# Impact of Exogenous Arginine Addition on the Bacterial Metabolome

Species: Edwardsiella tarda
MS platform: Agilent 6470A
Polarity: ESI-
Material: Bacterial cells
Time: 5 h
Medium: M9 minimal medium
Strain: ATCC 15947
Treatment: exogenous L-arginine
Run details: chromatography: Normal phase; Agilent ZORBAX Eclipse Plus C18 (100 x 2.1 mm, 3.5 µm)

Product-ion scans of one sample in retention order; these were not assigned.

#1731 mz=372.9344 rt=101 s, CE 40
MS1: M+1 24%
top at m/z 221.684.
high at m/z 221.661 190.927 182.616 139.797 114.186 102.948 85.252 72.867 54.398 53.059.

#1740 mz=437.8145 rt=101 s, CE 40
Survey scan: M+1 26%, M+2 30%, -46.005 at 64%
top at m/z 220.185.
mid at m/z 168.943 152.076 68.974.

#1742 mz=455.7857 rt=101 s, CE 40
top at m/z 218.677.
high at m/z 218.651.
mid at m/z 310.872 200.888 129.237.

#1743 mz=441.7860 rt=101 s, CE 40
top at m/z 219.731 219.704.
high at m/z 354.012.
mid at m/z 164.835 70.448 65.318 57.669.

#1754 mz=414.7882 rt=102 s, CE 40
top at m/z 258.822.
high at m/z 346.802 332.116 332.056 302.813 186.932.

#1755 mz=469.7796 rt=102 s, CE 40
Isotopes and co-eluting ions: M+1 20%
top at m/z 220.002.
high at m/z 283.802 118.505 98.398 94.459 79.411 56.382.
mid at m/z 73.283 50.553.

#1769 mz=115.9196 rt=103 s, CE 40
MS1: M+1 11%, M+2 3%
top at m/z 115.920 99.925.

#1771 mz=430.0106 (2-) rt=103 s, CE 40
top at m/z 219.118 78.958.
mid at m/z 747.608 514.463 449.194 417.110 377.890 354.966 262.609 250.976 165.854 93.025.

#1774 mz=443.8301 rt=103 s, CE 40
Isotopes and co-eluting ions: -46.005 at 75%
top at m/z 307.856 221.122.
high at m/z 412.857 379.225 367.873 274.312 62.042.

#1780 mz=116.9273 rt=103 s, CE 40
top at m/z 116.928.
mid at m/z 99.925.
low at m/z 100.925.

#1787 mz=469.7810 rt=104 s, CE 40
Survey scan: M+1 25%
top at m/z 219.996.
high at m/z 283.803.
mid at m/z 458.810 437.167 285.160 272.250 263.776 216.967 186.958 180.988 55.950.

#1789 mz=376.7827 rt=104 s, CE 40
top at m/z 224.844 219.276 219.260 186.826 156.069 131.076 115.919 99.924.

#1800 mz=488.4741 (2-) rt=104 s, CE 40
top at m/z 224.852 224.829 218.320.
high at m/z 524.249 439.805 352.853 316.975 232.848 218.868 218.365 102.948 78.957.

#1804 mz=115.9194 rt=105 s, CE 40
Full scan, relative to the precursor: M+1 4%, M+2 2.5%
top at m/z 115.920 99.925.

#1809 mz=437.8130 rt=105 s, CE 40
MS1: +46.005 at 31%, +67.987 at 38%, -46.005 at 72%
top at m/z 218.984.
mid at m/z 359.231 291.269 286.882 237.207 155.194 109.858.

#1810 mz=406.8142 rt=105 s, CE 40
top at m/z 220.592.
high at m/z 99.924.
mid at m/z 316.821 161.059 148.561.

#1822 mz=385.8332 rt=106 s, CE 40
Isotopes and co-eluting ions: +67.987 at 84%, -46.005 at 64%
top at m/z 271.838 264.858 224.850 224.827 219.206 219.166 181.048.
high at m/z 217.091 199.871 99.925 53.066.

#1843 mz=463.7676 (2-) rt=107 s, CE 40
top at m/z 219.952.
high at m/z 283.802 267.233.
mid at m/z 837.441 700.953 413.788 222.195 220.190 167.876 132.251 100.176 89.227 70.861 69.891 66.626 66.245.

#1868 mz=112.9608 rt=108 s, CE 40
top at m/z 68.995.

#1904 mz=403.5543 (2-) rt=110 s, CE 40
top at m/z 217.968 78.958.
high at m/z 267.233.
mid at m/z 248.872 179.870 162.343 134.046.

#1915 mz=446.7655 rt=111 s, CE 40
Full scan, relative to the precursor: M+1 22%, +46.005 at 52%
top at m/z 219.113 219.087.
high at m/z 395.227 378.778 122.166 99.924.

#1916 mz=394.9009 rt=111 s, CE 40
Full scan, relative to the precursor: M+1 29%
top at m/z 317.078 224.846 219.119 219.073 190.928 146.938 102.948.
high at m/z 269.209 99.924.

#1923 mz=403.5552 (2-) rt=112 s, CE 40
top at m/z 267.233 219.682 78.958.
high at m/z 134.046 99.924.
mid at m/z 551.924 403.557 125.018 118.439 65.560 59.143 58.343.

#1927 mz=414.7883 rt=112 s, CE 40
top at m/z 258.822.
high at m/z 274.819 270.065 51.039.

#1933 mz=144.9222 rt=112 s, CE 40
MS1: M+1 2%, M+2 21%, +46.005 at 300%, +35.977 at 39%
top at m/z 115.919.
mid at m/z 116.919 100.932 99.924.
low at m/z 101.060 72.878.

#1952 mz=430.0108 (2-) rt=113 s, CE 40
top at m/z 218.255 78.958.
mid at m/z 779.868 777.273 235.002 151.501 147.079 115.547 102.901 102.751 67.717.

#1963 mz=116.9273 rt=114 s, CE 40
top at m/z 116.928.
mid at m/z 99.925.
low at m/z 100.925.

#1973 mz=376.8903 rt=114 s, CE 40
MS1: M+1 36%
top at m/z 220.193.
high at m/z 99.925.
mid at m/z 323.377 226.747 222.253 160.945 102.003.

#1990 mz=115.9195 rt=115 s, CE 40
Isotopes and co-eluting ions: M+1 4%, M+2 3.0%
top at m/z 115.920 99.925.

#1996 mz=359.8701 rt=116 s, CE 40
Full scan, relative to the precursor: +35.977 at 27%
top at m/z 221.130.
high at m/z 291.882 241.839 179.922 103.919 72.046.

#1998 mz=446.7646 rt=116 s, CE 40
top at m/z 220.351.
high at m/z 99.924.
mid at m/z 320.341 139.208 131.589 102.373.

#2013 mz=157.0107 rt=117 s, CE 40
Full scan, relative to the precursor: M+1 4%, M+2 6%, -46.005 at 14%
top at m/z 89.023.
low at m/z 125.872.

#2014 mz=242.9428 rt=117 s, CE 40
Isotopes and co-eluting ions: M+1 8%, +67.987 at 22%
top at m/z 174.955 146.960.
high at m/z 118.965.
mid at m/z 193.994 134.893 122.892 112.984 78.957 68.994.

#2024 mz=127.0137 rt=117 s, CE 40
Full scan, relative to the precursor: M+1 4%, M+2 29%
top at m/z 127.013.
mid at m/z 99.008 86.024.
low at m/z 100.039.

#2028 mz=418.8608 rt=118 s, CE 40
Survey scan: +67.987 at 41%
top at m/z 219.177.
high at m/z 218.867 174.878 130.887.
mid at m/z 403.056 313.110 280.871 234.755 91.913 69.031.

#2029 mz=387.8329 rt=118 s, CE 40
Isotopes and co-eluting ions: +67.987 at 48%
top at m/z 221.449.
high at m/z 201.885 169.737 121.233 99.925 69.778 56.970.

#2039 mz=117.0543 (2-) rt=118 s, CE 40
top at m/z 99.925.
mid at m/z 218.490 100.925.

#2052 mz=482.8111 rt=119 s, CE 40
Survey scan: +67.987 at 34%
top at m/z 218.495.
mid at m/z 84.213 79.810 79.590 79.029 78.617 62.255 57.343 55.818.

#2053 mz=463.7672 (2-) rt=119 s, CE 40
top at m/z 279.774 267.233 224.859 224.836 218.517 218.473.
high at m/z 245.108 203.186 154.889 150.174 127.569 121.524 111.325 106.360 102.068 79.075.

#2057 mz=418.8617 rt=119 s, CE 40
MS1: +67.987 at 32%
top at m/z 219.258.
high at m/z 174.878.
mid at m/z 350.862 317.147 280.869 222.798 195.110 171.215 112.979 65.080.
